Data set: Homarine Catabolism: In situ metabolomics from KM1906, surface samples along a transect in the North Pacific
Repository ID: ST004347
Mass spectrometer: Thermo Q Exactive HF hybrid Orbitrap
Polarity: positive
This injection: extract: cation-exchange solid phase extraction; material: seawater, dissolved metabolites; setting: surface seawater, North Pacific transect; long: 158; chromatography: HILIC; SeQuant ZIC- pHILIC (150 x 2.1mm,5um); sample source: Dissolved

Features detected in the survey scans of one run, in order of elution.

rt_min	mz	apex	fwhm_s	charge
1.47	150.091	1.6e4	17	-
1.47	318.300	1.5e4	11	-
1.49	131.162	1.6e4	40	-
1.50	235.080	3.0e4	68	-
1.50	364.196	2.3e4	8	-
1.50	319.139	2.3e4	9	-
1.50	85.051	2.2e4	4	-
1.50	186.149	1.7e4	20	-
1.50	153.077	1.5e4	7	-
1.52	195.123	2.6e4	38	-
1.52	120.056	2.2e4	6	-
1.52	123.055	2.0e4	6	-
1.52	340.348	1.6e4	19	-
1.52	88.022	1.5e4	35	-
1.53	119.086	5.3e4	27	-
1.53	473.265	5.1e4	10	1
1.53	488.301	3.4e4	9	-
1.53	316.285	1.6e4	49	-
1.55	246.149	2.1e4	7	-
1.55	307.096	1.6e4	9	-
1.56	177.055	7.3e4	13	-
1.56	249.185	2.3e4	16	-
1.58	283.133	3.6e4	9	-
1.58	328.191	3.5e4	8	-
1.58	288.253	3.3e4	9	-
1.58	277.128	2.9e4	8	-
1.58	308.206	2.9e4	8	-
1.58	265.122	2.8e4	4	-
1.58	157.097	1.7e4	31	-
1.58	404.207	1.5e4	6	-
1.59	292.223	6.2e4	9	-
1.59	261.121	6.2e4	22	-
1.59	171.138	5.8e4	13	-
1.59	87.045	4.6e4	20	-
1.59	258.206	4.4e4	13	-
1.59	313.996	4.4e4	18	-
1.59	293.195	4.3e4	9	-
1.59	185.154	4.1e4	17	-
1.59	279.180	3.9e4	9	-
1.59	280.175	3.8e4	14	-
1.59	272.222	3.1e4	9	-
1.59	237.185	2.8e4	13	-
1.59	322.186	2.8e4	9	-
1.59	294.155	2.2e4	7	-
1.61	209.153	7.0e4	18	-
1.61	213.148	5.8e4	13	-
1.61	310.222	4.5e4	12	-
1.61	316.188	4.3e4	14	-
1.61	269.175	4.3e4	10	-
1.61	254.139	3.7e4	9	-
1.61	314.233	3.6e4	16	-
1.61	335.978	3.3e4	15	-
1.61	222.170	3.3e4	16	-
1.61	266.160	3.1e4	10	-
1.61	324.238	2.9e4	8	-
1.61	284.222	2.6e4	17	-
1.61	203.107	2.4e4	9	-
1.61	228.149	2.1e4	8	-
1.61	227.338	2.1e4	13	-
1.63	294.952	6.0e4	80	-
1.63	250.165	5.6e4	9	-
1.63	272.143	5.3e4	7	-
1.63	296.207	4.2e4	9	-
1.63	178.986	3.2e4	73	-
1.63	288.181	3.0e4	19	-
1.63	234.170	2.9e4	10	-
1.63	282.170	2.3e4	9	-
1.64	216.159	8.7e4	9	-
1.64	197.154	6.2e4	10	-
1.64	157.122	6.0e4	10	-
1.64	255.102	5.8e4	7	-
1.64	354.099	4.8e4	30	-
1.64	205.143	4.1e4	10	-
1.64	172.170	4.1e4	11	-
1.64	155.047	3.9e4	9	-
1.64	287.178	3.8e4	11	-
1.64	211.169	3.3e4	10	-
1.64	160.023	3.2e4	9	-
1.64	233.175	2.8e4	7	-
1.64	302.232	2.6e4	7	-
1.64	254.175	2.4e4	8	-
1.64	82.066	1.9e4	5	-
1.66	266.196	8.0e4	7	-
1.66	109.065	6.0e4	31	-
1.66	273.253	5.8e4	20	-
1.66	249.169	5.5e4	7	-
1.66	309.227	5.4e4	12	-
1.66	140.011	5.0e4	8	-
1.66	221.154	4.1e4	13	-
1.66	258.170	4.1e4	17	-
1.66	206.139	4.0e4	13	-
1.66	223.169	3.9e4	16	-
1.66	326.254	3.9e4	10	-
1.66	216.123	3.8e4	15	-
1.66	235.169	3.2e4	11	-
1.66	202.180	3.0e4	38	-
1.66	261.110	3.0e4	6	-
1.66	209.117	2.7e4	9	-
1.66	294.227	2.4e4	7	-
1.66	298.201	2.3e4	6	-
1.66	313.176	2.3e4	87	-
1.66	316.248	1.7e4	7	-
1.67	192.138	8.9e4	10	-
1.67	238.165	8.7e4	7	-
1.67	188.128	7.5e4	9	-
1.67	237.091	6.9e4	6	-
1.67	225.148	5.8e4	16	-
1.67	286.201	4.6e4	20	-
1.67	177.148	4.5e4	6	-
1.67	288.217	4.4e4	19	-
1.67	240.180	3.9e4	13	-
1.67	213.112	3.1e4	9	-
1.67	81.070	2.5e4	9	-
1.67	193.159	2.1e4	9	-
1.67	469.938	2.0e4	8	-
1.69	262.165	8.8e4	9	-
1.69	169.086	8.6e4	13	-
1.69	111.081	7.9e4	13	-
1.69	362.170	7.6e4	7	1
1.69	183.138	7.3e4	10	-
1.69	123.081	7.2e4	28	-
1.69	296.243	6.3e4	11	-
1.69	252.217	6.2e4	7	-
1.69	165.091	5.8e4	20	-
1.69	77.039	5.2e4	15	-
1.69	155.070	5.2e4	10	-
1.69	127.075	4.8e4	29	-
1.69	147.101	4.8e4	6	-
1.69	215.164	4.5e4	9	-
1.69	300.159	4.4e4	9	-
1.69	260.222	4.3e4	9	-
1.69	135.080	3.9e4	20	-
1.69	129.091	3.7e4	13	-
1.69	179.143	3.5e4	9	-
1.69	276.181	3.3e4	9	-
1.69	242.175	3.1e4	14	-
1.69	274.165	2.8e4	15	-
1.69	158.096	2.5e4	21	-
1.71	171.102	8.2e4	12	-
1.71	268.212	8.1e4	8	-
1.71	260.186	4.5e4	15	-
1.71	111.044	4.2e4	12	-
1.71	177.112	4.2e4	20	-
1.71	157.086	3.5e4	10	-
1.71	223.133	3.4e4	12	-
1.71	316.212	3.3e4	18	-
1.71	227.128	2.9e4	21	-
1.71	181.086	2.8e4	13	-
1.71	353.936	2.8e4	24	-
1.71	71.050	2.7e4	31	-
1.71	262.201	2.7e4	9	-
1.71	264.159	2.7e4	17	-
1.72	101.097	6.8e4	7	-
1.72	178.123	5.2e4	13	-
1.72	174.112	5.1e4	12	-
1.72	233.078	4.5e4	7	-
1.72	193.122	3.6e4	11	-
1.74	223.096	8.0e4	30	-
1.74	83.086	7.6e4	7	-
1.74	91.042	6.0e4	18	-
1.74	227.164	6.0e4	14	-
1.74	116.127	5.4e4	49	-
1.74	236.185	4.6e4	10	-
1.74	159.030	4.1e4	19	-
1.74	148.097	4.0e4	8	-
1.74	291.137	3.5e4	6	-
1.74	145.122	3.2e4	5	-
1.74	391.960	3.2e4	14	-
1.74	202.107	3.1e4	9	-
1.74	179.107	3.0e4	15	-
1.74	222.149	3.0e4	29	-
1.74	192.102	3.0e4	17	-
1.74	177.127	2.7e4	20	-
1.74	262.144	2.6e4	16	-
1.74	236.164	2.4e4	16	-
1.74	124.112	2.3e4	6	-
1.74	116.053	2.1e4	11	-
1.74	120.081	2.1e4	5	-
1.75	232.191	7.8e4	11	-
1.75	151.112	7.0e4	13	-
1.75	89.071	6.6e4	12	-
1.75	164.107	5.9e4	11	-
1.75	197.117	5.4e4	11	-
1.75	290.196	4.9e4	20	-
1.75	303.174	4.5e4	8	-
1.75	333.148	4.2e4	7	-
1.75	268.154	3.7e4	20	-
1.75	246.206	3.6e4	9	-
1.75	229.143	3.5e4	19	-
1.75	172.146	3.4e4	5	-
1.75	251.164	3.3e4	12	-
1.75	290.232	2.9e4	8	-
1.75	224.165	2.5e4	6	-
1.75	304.212	2.4e4	15	-
1.75	98.061	2.2e4	9	-
1.77	127.112	4.4e4	18	-
1.77	237.196	4.3e4	16	-
1.77	133.101	4.3e4	26	-
1.77	105.045	3.8e4	16	-
1.77	150.027	3.4e4	29	-
1.77	145.134	2.9e4	7	-
1.77	136.112	2.6e4	8	-
1.77	195.122	2.5e4	9	-
1.77	286.165	2.1e4	16	-
1.78	166.144	7.9e4	6	-
1.78	137.096	7.4e4	14	-
1.78	93.070	4.4e4	31	-
1.78	168.138	4.3e4	24	-
1.78	174.149	3.8e4	13	-
1.78	204.123	3.1e4	6	-
1.78	188.164	2.3e4	9	-
1.78	178.086	1.8e4	8	-
1.80	107.086	8.8e4	36	-
1.80	150.091	6.6e4	13	-
1.80	154.123	6.4e4	16	-
1.80	241.227	5.8e4	12	-
1.80	208.133	4.4e4	32	-
1.80	131.107	3.7e4	12	-
1.80	101.079	2.1e4	6	-
1.81	432.280	6.2e4	11	-
1.81	292.060	4.9e4	6	-
1.81	86.097	4.8e4	16	-
1.81	292.236	4.1e4	6	-
1.81	242.222	3.4e4	13	-
1.81	224.149	3.2e4	12	-
1.81	147.080	3.2e4	18	-
1.81	300.169	3.1e4	11	-
1.81	288.290	2.7e4	7	-
1.81	399.109	2.6e4	5	-
1.83	186.149	7.9e4	14	-
1.83	141.091	7.4e4	10	-
1.83	196.118	6.7e4	5	-
1.83	135.096	5.3e4	6	-
1.83	176.107	4.5e4	11	-
1.83	199.169	3.9e4	40	-
1.83	203.139	3.9e4	23	-
1.83	81.070	3.4e4	25	-
1.83	379.332	3.3e4	6	-
1.83	175.133	3.1e4	14	-
1.83	304.175	2.8e4	15	-
1.83	88.051	2.5e4	9	-
1.83	99.044	2.0e4	6	-
1.84	136.076	8.8e4	8	-
1.84	166.123	5.4e4	10	-
1.84	171.138	4.6e4	8	-
1.84	318.238	4.6e4	10	-
1.84	218.175	4.4e4	12	-
1.84	159.102	4.3e4	8	-
1.84	153.127	4.1e4	20	-
1.84	217.191	3.9e4	8	-
1.84	242.045	3.9e4	12	-
1.84	232.154	3.9e4	25	-
1.84	226.199	3.7e4	15	-
1.84	196.133	3.5e4	22	-
1.84	170.154	3.2e4	31	-
1.84	151.096	3.1e4	20	-
1.84	318.028	2.9e4	5	-
1.84	105.045	2.8e4	5	-
1.84	236.128	2.4e4	5	-
1.84	224.128	2.4e4	9	-
1.86	367.332	8.3e4	8	-
1.86	139.075	8.2e4	7	-
1.86	223.154	8.1e4	8	-
1.86	121.101	8.0e4	17	-
1.86	332.220	5.8e4	9	-
1.86	158.096	5.8e4	12	-
1.86	228.159	5.3e4	23	-
1.86	324.167	3.6e4	9	-
1.86	234.185	3.2e4	28	-
1.86	138.055	3.1e4	8	-
1.86	339.088	2.4e4	14	-
1.87	283.071	2.4e4	5	-
1.89	264.102	6.4e4	13	-
1.89	278.081	6.2e4	12	-
1.89	348.248	5.9e4	11	-
1.89	300.102	5.3e4	10	-
1.89	302.185	4.9e4	10	-
1.89	314.181	4.1e4	5	-
1.89	204.159	3.6e4	15	-
1.89	267.180	3.5e4	4	-
1.89	159.113	3.4e4	5	-
1.89	227.331	3.1e4	19	-
1.89	66.035	2.6e4	9	-
1.91	156.081	8.6e4	9	-
1.91	162.091	6.9e4	10	-
1.91	345.168	6.0e4	7	-
1.91	346.174	4.0e4	7	-
1.91	133.086	3.7e4	8	-
1.91	215.175	3.6e4	14	-
1.91	342.107	3.3e4	27	-
1.92	144.081	7.9e4	8	-
1.92	135.097	6.5e4	8	-
1.92	336.326	4.3e4	35	-
1.92	298.156	4.1e4	13	-
1.92	133.084	3.5e4	7	-
1.92	284.175	3.2e4	6	-
1.94	121.029	6.8e4	7	-
1.94	125.036	5.6e4	6	-
1.94	327.201	3.4e4	7	-
1.94	106.053	3.1e4	16	-
1.94	192.065	3.0e4	5	-
1.94	208.170	2.9e4	10	-
1.94	83.086	2.8e4	8	-
1.94	103.076	2.5e4	10	-
1.95	125.096	8.0e4	18	-
1.95	125.060	6.9e4	7	-
1.95	152.107	6.8e4	14	-
1.95	168.065	4.8e4	12	-
1.95	105.045	3.7e4	6	-
1.95	182.060	3.0e4	13	-
1.95	290.081	2.9e4	8	-
1.95	314.148	2.2e4	9	-
1.97	154.086	7.9e4	11	-
1.97	250.052	3.4e4	7	-
1.97	256.108	3.3e4	9	-
1.97	315.148	3.2e4	8	-
1.97	220.097	3.1e4	7	-
1.97	270.155	2.9e4	5	-
1.98	209.138	4.2e4	8	-
1.98	140.143	1.9e4	6	-
1.98	261.063	1.8e4	6	-
2.00	148.076	6.6e4	9	-
2.00	130.065	6.3e4	9	-
2.00	121.086	5.4e4	7	-
2.00	192.159	4.8e4	9	-
2.00	224.186	3.9e4	9	-
2.00	161.117	2.9e4	7	-
2.00	287.139	2.1e4	4	-
2.01	149.096	5.3e4	29	-
2.01	220.154	4.8e4	13	-
2.01	296.141	4.4e4	8	-
2.01	279.134	4.2e4	8	-
2.01	214.180	4.0e4	19	-
2.01	268.138	3.7e4	11	-
2.01	271.166	2.4e4	12	-
2.03	177.102	3.5e4	13	-
2.03	85.065	3.4e4	10	-
2.03	150.085	3.3e4	8	-
2.03	242.081	3.3e4	10	-
2.03	243.055	2.6e4	17	-
2.03	284.206	2.5e4	5	-
2.05	280.097	2.8e4	8	-
2.06	173.117	4.0e4	29	-
2.06	218.175	2.8e4	6	-
2.06	174.091	2.5e4	10	-
2.06	312.040	2.2e4	9	-
2.06	66.035	2.1e4	7	-
2.08	490.058	5.2e4	8	-
2.08	191.091	3.8e4	4	-
2.08	127.039	3.4e4	6	-
2.08	288.113	2.7e4	17	-
2.08	209.013	1.8e4	13	-
2.09	117.102	8.7e4	8	-
2.09	452.116	7.3e4	5	-
2.09	435.089	6.9e4	4	-
2.09	343.295	6.6e4	23	-
2.09	235.075	4.8e4	4	-
2.09	440.045	4.2e4	5	-
2.09	155.070	3.8e4	6	-
2.09	264.115	3.6e4	4	-
2.09	359.209	1.8e4	6	-
2.11	195.065	3.8e4	4	-
2.11	208.016	3.3e4	6	-
2.11	240.123	2.8e4	5	-
2.11	468.076	2.0e4	5	-
2.12	230.175	8.7e4	7	-
2.12	182.139	7.8e4	5	-
2.12	513.134	5.8e4	6	-
2.12	340.259	5.1e4	8	-
2.12	275.233	4.9e4	6	-
2.12	69.045	4.0e4	11	-
2.12	106.065	4.0e4	10	-
2.12	289.097	3.3e4	12	-
2.12	193.134	2.9e4	17	-
2.12	453.343	2.9e4	11	-
2.12	82.066	2.9e4	13	-
2.12	136.112	2.5e4	13	-
2.12	88.096	2.1e4	11	-
2.14	244.985	8.8e4	11	-
2.14	369.135	8.2e4	26	-
2.14	286.012	6.6e4	10	-
2.14	115.089	5.5e4	5	-
2.14	189.113	5.5e4	16	-
2.14	237.986	5.0e4	8	-
2.14	160.133	4.8e4	21	-
2.14	177.112	4.3e4	5	-
2.14	236.038	4.3e4	5	-
2.14	466.982	3.9e4	8	-
2.14	276.217	3.3e4	25	-
2.14	309.087	2.1e4	6	-
2.15	246.170	6.5e4	9	-
2.15	134.060	5.5e4	7	-
2.15	285.972	5.5e4	8	-
2.15	151.087	5.2e4	12	-
2.15	134.090	4.9e4	10	-
2.15	257.153	4.1e4	24	-
2.15	262.144	3.4e4	17	-
2.15	120.056	3.4e4	5	-
2.15	163.087	2.3e4	7	-
2.15	388.212	2.2e4	8	-
